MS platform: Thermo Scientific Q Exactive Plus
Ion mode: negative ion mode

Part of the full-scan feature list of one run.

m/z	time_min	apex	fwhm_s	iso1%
88.988	0.13	8.2e5	2	-
88.004	0.14	1.1e5	5	-
88.988	0.19	6.8e5	4	-
112.986	0.20	4.8e5	4	-
116.929	0.34	4.1e5	22	-
88.988	0.47	6.0e5	3	-
88.988	0.52	6.1e5	2	-
112.986	0.52	5.0e5	24	-
88.988	0.59	6.1e5	2	-
88.988	0.60	6.6e5	5	-
209.949	0.62	1.2e5	1	-
191.946	0.62	2.3e5	6	-
275.906	0.62	1.2e5	2	-
100.934	0.62	8.4e4	2	-
91.004	0.64	1.5e5	18	-
262.930	0.64	1.4e5	5	-
473.926	0.65	8.5e5	5	-
616.899	0.65	7.6e5	4	50
614.900	0.65	7.5e5	4	-
474.922	0.65	7.4e5	5	47
116.986	0.65	6.6e5	5	-
615.901	0.65	5.5e5	4	-
586.905	0.65	5.5e5	4	-
588.904	0.65	4.8e5	3	34
860.888	0.65	4.1e5	4	-
587.906	0.65	3.9e5	4	-
730.880	0.65	3.7e5	3	-
859.888	0.65	3.5e5	4	-
102.989	0.65	2.6e5	5	-
86.994	0.65	2.5e5	5	-
802.871	0.65	2.3e5	3	76
748.877	0.65	2.3e5	4	-
680.881	0.65	2.1e5	6	-
747.358	0.65	2.1e5	3	-
359.945	0.65	1.9e5	4	-
158.987	0.65	1.7e5	5	-
360.942	0.65	1.6e5	5	-
718.863	0.65	1.5e5	4	-
716.863	0.65	1.4e5	3	-
264.928	0.65	9.4e4	5	-
162.981	0.65	8.7e4	5	-
602.883	0.66	8.6e5	5	-
632.877	0.66	8.3e5	5	-
746.858	0.66	6.2e5	4	63
745.859	0.66	5.6e5	4	46
744.858	0.66	5.6e5	4	-
358.945	0.66	4.4e5	5	-
753.868	0.66	3.7e5	3	120
272.947	0.66	3.5e5	5	-
688.868	0.66	3.2e5	3	83
634.876	0.66	2.1e5	4	-
867.878	0.66	2.0e5	3	80
989.835	0.66	1.9e5	3	-
858.888	0.66	1.8e5	3	-
810.361	0.66	1.4e5	3	-
760.858	0.68	1.0e6	4	-
504.880	0.68	1.0e6	3	31
762.857	0.68	1.0e6	3	45
488.902	0.68	9.4e5	4	49
292.930	0.68	9.1e5	4	17
634.837	0.68	8.9e5	3	-
406.909	0.68	8.8e5	4	23
631.879	0.68	8.6e5	5	-
536.868	0.68	6.4e5	3	-
520.891	0.68	6.4e5	4	29
564.830	0.68	6.2e5	5	-
422.887	0.68	6.2e5	3	-
604.881	0.68	6.1e5	5	43
678.810	0.68	6.1e5	3	-
664.831	0.68	6.1e5	3	-
1006.813	0.68	6.0e5	2	-
876.866	0.68	5.3e5	3	67
818.850	0.68	4.4e5	2	-
696.856	0.68	4.3e5	3	107
819.849	0.68	4.3e5	2	72
826.838	0.68	4.3e5	3	-
308.907	0.68	4.3e5	3	-
874.867	0.68	3.8e5	3	-
762.357	0.68	3.7e5	2	-
763.358	0.68	3.6e5	2	124
810.861	0.68	3.2e5	2	74
1005.814	0.68	3.0e5	2	-
768.847	0.68	2.9e5	3	-
118.966	0.68	2.9e5	5	-
893.846	0.68	2.8e5	3	-
818.350	0.68	2.6e5	2	-
877.368	0.68	2.5e5	2	139
933.860	0.68	2.5e5	3	-
885.854	0.68	1.7e5	2	-
875.368	0.68	1.7e5	3	-
991.333	0.68	1.3e5	4	134
292.938	0.68	1.2e5	4	-
115.992	0.68	8.2e4	5	-
178.949	0.69	8.4e5	5	-
115.989	0.69	6.4e5	5	-
131.984	0.69	5.6e5	5	-
312.903	0.69	2.5e5	4	-
156.963	0.69	1.4e5	5	-
158.766	0.69	9.9e4	4	-
175.969	0.70	8.3e5	2	-
